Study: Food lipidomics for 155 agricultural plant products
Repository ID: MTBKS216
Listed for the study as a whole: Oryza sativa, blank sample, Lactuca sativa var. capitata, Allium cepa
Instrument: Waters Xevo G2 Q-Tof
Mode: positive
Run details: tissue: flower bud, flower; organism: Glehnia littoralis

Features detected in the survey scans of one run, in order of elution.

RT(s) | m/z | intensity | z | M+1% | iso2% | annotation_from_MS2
227 | 833.583 | 1.2e4 | - | - | - |
227 | 1567.083 | 1.0e4 | 1 | 97 | - |
227 | 795.565 | 8.1e3 | 1 | 18 | - |
227 | 427.375 | 6.7e3 | - | - | - |
227 | 335.257 | 3.9e3 | - | - | - |
227 | 806.570 | 3.6e3 | 1 | 57 | - |
227 | 715.547 | 2.4e3 | - | - | - |
229 | 780.549 | 2.4e5 | 1 | 52 | - | PC 36:5, C44H78NO8P [M+H]+
229 | 764.537 | 3.9e4 | - | - | - | PG 34:2, C40H75O10P [M+NH4]+
229 | 738.503 | 2.6e4 | 1 | 49 | - |
229 | 783.559 | 7.1e3 | - | - | - |
232 | 932.625 | 9.5e4 | - | - | - |
232 | 728.518 | 5.4e4 | 1 | 44 | - |
232 | 429.370 | 2.5e4 | - | - | - |
232 | 730.532 | 1.9e4 | - | - | - |
232 | 742.536 | 1.6e4 | 1 | 50 | - | C41H77NO8P+
232 | 711.491 | 1.2e4 | - | - | - |
232 | 599.500 | 1.0e4 | 1 | 35 | - |
232 | 769.550 | 9.3e3 | - | - | - |
232 | 1492.037 | 7.3e3 | 1 | 53 | - |
232 | 591.497 | 6.2e3 | - | - | - |
232 | 690.500 | 2.7e3 | - | - | - |
234 | 958.643 | 7.4e4 | - | - | - |
234 | 768.553 | 2.5e4 | 1 | 59 | - |
234 | 716.563 | 1.6e4 | - | - | - |
234 | 960.652 | 1.5e4 | - | - | - |
234 | 617.512 | 2.7e3 | - | - | - |
234 | 1492.051 | 2.0e3 | - | - | - |
236 | 837.547 | 1.4e4 | - | - | - |
236 | 854.571 | 1.4e4 | 1 | 47 | - |
236 | 723.514 | 1.1e4 | - | - | - |
238 | 756.550 | 1.5e5 | 1 | 50 | 14 | PC 34:3, C42H78NO8P [M+H]+
238 | 794.572 | 8.2e4 | 1 | 53 | 16 |
238 | 551.503 | 2.7e4 | 1 | 37 | - |
240 | 782.565 | 1.2e6 | 1 | 47 | 13 |
240 | 704.519 | 7.1e4 | 1 | 44 | - | C38H75NO8P+
240 | 744.550 | 6.1e4 | 1 | 47 | - | C41H78NO8P [M+H]+
240 | 1469.055 | 4.3e4 | 1 | 90 | 45 |
240 | 577.515 | 2.3e4 | 1 | 26 | - |
240 | 714.504 | 1.8e4 | - | - | - |
